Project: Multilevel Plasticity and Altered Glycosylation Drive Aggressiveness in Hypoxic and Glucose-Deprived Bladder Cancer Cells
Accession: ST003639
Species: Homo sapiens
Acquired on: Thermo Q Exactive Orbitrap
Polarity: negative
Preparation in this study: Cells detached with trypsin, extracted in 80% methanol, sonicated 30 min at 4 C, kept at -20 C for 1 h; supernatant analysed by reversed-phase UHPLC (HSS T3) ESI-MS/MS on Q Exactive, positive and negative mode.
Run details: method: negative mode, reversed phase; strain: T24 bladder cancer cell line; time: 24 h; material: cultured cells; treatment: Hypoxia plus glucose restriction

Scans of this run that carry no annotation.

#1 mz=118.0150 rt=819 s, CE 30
66.0086 100
100.9250 6
118.0152 74

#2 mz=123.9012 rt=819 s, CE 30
53.0030 2
59.0653 2
65.9973 5
79.9561 15
94.9798 14
96.0194 18
96.9591 13
106.9799 3
123.9013 100

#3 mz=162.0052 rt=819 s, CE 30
61.9871 19
66.0085 46
115.9198 100
116.9201 7
118.0151 72
118.9918 7
125.8992 6
127.8968 2

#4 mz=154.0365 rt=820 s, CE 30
66.0085 9
85.0033 81
87.9995 99
96.9590 9
102.0298 7
127.0253 100
154.0367 6

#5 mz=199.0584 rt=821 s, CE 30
61.9871 100
70.0763 2
118.0034 2
165.1151 4

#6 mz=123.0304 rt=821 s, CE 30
63.9447 5
65.9974 10
69.8779 6
70.0610 5
79.9562 8
94.9798 8
95.0128 6
96.0193 100

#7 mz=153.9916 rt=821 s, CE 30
66.0083 20
85.0033 83
87.9993 100
96.9589 6
102.0300 8
103.9946 7
127.0254 84
153.9915 72

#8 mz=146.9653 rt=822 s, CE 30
57.9745 4
61.9871 100

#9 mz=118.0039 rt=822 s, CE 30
66.0086 100
100.9252 6
118.0040 15

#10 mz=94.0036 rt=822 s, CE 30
66.0085 25
79.9563 27
94.0036 100

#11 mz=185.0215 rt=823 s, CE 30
66.0086 8
90.0087 100
118.1606 6
138.1557 5
158.0469 7
165.1144 11
185.0218 11

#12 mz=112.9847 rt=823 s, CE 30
68.9946 100
95.9513 3
112.9846 4

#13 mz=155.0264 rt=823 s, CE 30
54.9712 2
57.9745 55
66.0086 4
85.0033 22
96.9591 12
108.9895 2
127.0255 3
148.8784 2
155.0265 100

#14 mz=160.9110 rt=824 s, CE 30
61.9872 2
65.0132 2
66.0086 36
69.0875 2
90.0087 12
115.9199 100
116.9199 13
116.9276 12
117.0206 3
117.9182 15
118.0151 50
123.9015 16
125.8988 30
134.0364 3
134.0467 10
144.0568 2
160.9113 42

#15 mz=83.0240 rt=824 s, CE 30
63.8054 2
66.9580 5
67.4240 2
78.4939 2
83.0240 100

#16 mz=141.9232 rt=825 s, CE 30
99.9249 100
100.9249 6
109.9331 10
141.9233 8

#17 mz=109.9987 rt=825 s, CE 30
65.9972 2
66.0085 3
99.9252 4
109.9987 100

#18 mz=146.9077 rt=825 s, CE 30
57.9745 5
61.9872 100
146.9077 3

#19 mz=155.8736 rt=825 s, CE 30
56.0077 2
57.9745 100
66.0084 5
77.0054 17
80.9640 27
85.0031 30
89.0236 4
108.9898 12
113.9254 7
155.8738 80

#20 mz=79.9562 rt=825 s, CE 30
79.9563 100

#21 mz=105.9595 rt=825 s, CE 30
50.4810 2
51.3968 3
65.0132 14
81.3173 3
89.7065 4
103.2539 3
105.9595 100

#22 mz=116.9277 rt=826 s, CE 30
66.0086 15
90.0087 3
99.9248 23
100.9250 2
116.9277 100

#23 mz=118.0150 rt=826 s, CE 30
66.0086 100
100.9249 9
118.0150 73

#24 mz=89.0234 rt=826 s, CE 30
61.7613 2
69.3332 2
73.0104 2
85.9900 2
89.0233 100

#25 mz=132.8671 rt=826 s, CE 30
61.9870 3
61.9907 2
65.9974 2
68.9946 57
71.0128 4
91.0294 2
106.0038 4
112.9849 18
115.9199 27
132.8672 100

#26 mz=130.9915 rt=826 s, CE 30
61.9872 100
115.9203 2

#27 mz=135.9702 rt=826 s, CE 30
65.0132 5
66.0087 6
80.9640 4
87.9993 3
93.0196 5
109.0511 3
109.9411 100
135.9703 18

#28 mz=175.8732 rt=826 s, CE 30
79.9562 5
95.9158 100
165.1060 2

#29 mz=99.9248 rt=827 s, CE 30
53.0212 1
56.7460 1
67.9617 2
73.6020 1
73.8065 1
89.1903 2
99.9248 100

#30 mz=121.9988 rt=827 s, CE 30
61.9872 66
79.9561 13
96.0194 100

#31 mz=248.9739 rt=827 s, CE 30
53.0614 4
79.9562 5
92.0271 5
120.1169 5
141.8284 5
165.1122 9
170.9874 9
184.0022 30
185.8762 4
224.9833 5
233.1057 5
248.9742 100

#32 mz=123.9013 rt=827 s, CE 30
65.9972 6
79.9562 15
94.9798 14
96.0193 25
96.9590 14
123.9013 100

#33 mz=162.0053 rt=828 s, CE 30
61.9872 19
66.0086 49
115.9199 100
116.9202 8
118.0151 73
118.9921 3
125.8995 8
127.8967 2

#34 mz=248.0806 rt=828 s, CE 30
92.6261 7
99.4837 6
136.7922 6
138.7541 6
149.6958 7
154.3855 6
165.1156 11
184.0013 100
184.5039 7
200.5000 6
211.7179 7
248.0806 55

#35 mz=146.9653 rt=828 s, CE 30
57.9745 4
61.9872 100

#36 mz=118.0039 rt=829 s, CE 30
66.0086 100
100.9250 7
118.0042 18

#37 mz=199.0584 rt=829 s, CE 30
61.9872 100
78.6613 2
87.4974 3
122.5858 2
143.2998 2
165.1127 4

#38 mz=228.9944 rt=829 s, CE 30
55.9498 16
59.9115 16
61.9872 24
68.9944 38
71.0739 19
74.0906 17
86.0377 21
95.0378 21
112.9846 100
118.0647 19
165.1203 25
167.8681 31

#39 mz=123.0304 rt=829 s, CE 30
50.9616 4
65.9974 5
68.0536 4
79.9560 6
96.0193 100

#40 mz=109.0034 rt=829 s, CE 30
60.9195 54
65.0133 56
66.0087 93
81.9926 78
109.0036 100

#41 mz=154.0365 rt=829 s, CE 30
56.9886 4
66.0085 6
85.0033 72
87.9994 86
96.9591 7
102.0301 5
103.9946 8
127.0253 100
154.0380 6

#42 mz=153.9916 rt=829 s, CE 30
66.0086 6
85.0032 67
87.9993 100
96.9591 9
103.9945 4
127.0254 88
153.9916 76

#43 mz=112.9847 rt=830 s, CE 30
68.9945 100
95.9512 3
112.9847 4

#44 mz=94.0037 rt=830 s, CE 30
50.0794 11
62.0436 14
66.0085 25
79.9562 31
94.0038 100

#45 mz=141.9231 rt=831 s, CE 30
99.9248 100
100.9250 7
109.9330 10
141.9229 6

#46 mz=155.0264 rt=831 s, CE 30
57.9745 56
66.0086 3
80.8732 2
85.0032 20
96.9588 8
101.9021 2
119.9620 2
127.0249 3
155.0265 100

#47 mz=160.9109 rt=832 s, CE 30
61.9871 4
66.0086 43
80.9642 3
90.0087 15
115.9199 100
116.9200 16
116.9275 4
117.9183 13
118.0152 48
123.9015 22
123.9097 3
125.8993 34
133.0153 3
134.0364 3
134.0465 14
137.8218 2
160.9110 49

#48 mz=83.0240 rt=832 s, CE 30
57.4469 3
61.3333 2
66.9581 4
79.3887 3
83.0239 100

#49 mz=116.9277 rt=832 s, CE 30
66.0086 17
90.0088 2
99.9249 28
100.9250 2
116.9277 100

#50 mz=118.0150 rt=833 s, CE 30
66.0086 100
100.9250 4
118.0151 68

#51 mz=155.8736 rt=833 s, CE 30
57.9745 96
77.0054 19
80.9639 29
85.0033 34
93.0007 3
96.9591 6
108.9898 12
113.9253 14
115.8395 3
116.0139 3
155.8737 100

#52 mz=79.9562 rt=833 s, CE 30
79.9563 100

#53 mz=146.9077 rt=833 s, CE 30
57.9745 5
61.9872 100
146.9080 4

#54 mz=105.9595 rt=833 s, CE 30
57.3278 3
57.4548 2
65.0132 18
79.6511 3
103.4789 4
105.9595 100

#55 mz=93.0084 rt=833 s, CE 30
56.9742 2
65.0134 31
65.9974 100
93.0084 57

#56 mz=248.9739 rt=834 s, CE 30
74.0131 5
140.8711 5
165.1073 7
165.1188 6
170.9878 6
184.0020 19
186.7787 6
202.9194 7
248.9741 100

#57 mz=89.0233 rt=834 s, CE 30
53.0314 3
55.0172 2
71.0124 3
89.0234 100

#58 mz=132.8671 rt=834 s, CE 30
52.9663 2
68.9946 53
71.0124 3
90.0090 3
106.0039 4
112.9848 17
115.0029 4
115.9199 35
132.8672 100

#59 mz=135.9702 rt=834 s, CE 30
65.0133 6
66.0085 7
80.9639 4
87.9995 2
93.0195 5
109.9411 100
135.9704 19

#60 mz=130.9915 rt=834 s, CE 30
61.9872 100
113.9245 2
115.9200 2
130.9922 2

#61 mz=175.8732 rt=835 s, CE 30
79.9563 3
95.9157 100
165.1138 3

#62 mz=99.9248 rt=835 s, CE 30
60.0858 2
78.9325 1
99.9248 100

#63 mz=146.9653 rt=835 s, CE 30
57.9745 5
61.9872 100

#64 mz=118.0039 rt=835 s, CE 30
66.0086 100
100.9250 5
118.0039 14

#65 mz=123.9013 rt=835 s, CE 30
60.9395 2
65.9972 3
72.9684 2
79.9561 10
94.9798 16
96.0193 15
96.9590 10
97.0227 4
116.9510 2
123.9013 100

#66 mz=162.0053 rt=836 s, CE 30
61.9872 16
66.0086 52
79.9559 2
115.9198 100
116.9205 7
118.0150 79
118.9916 3
125.8991 6
127.8969 2

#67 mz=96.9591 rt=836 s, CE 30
51.6530 1
61.4115 1
79.9563 6
92.6275 7
96.9591 100

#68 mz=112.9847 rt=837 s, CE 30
68.9946 100
95.9513 4
112.9847 4

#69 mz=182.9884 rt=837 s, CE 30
68.9946 57
112.9847 100

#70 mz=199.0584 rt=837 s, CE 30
61.9872 100
118.0045 3
165.1126 3
195.8141 3

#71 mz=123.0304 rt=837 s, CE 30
64.0055 6
65.9974 6
79.9561 10
96.0192 100

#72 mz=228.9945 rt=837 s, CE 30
61.9872 22
68.9945 28
112.9847 100
165.1107 40
165.1627 20

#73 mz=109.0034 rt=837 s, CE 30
68.9340 33
81.9922 100
109.0035 85

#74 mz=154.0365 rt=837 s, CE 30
66.0086 6
80.0424 4
85.0033 74
87.9995 100
96.9587 15
103.9943 6
127.0254 97
154.0364 5
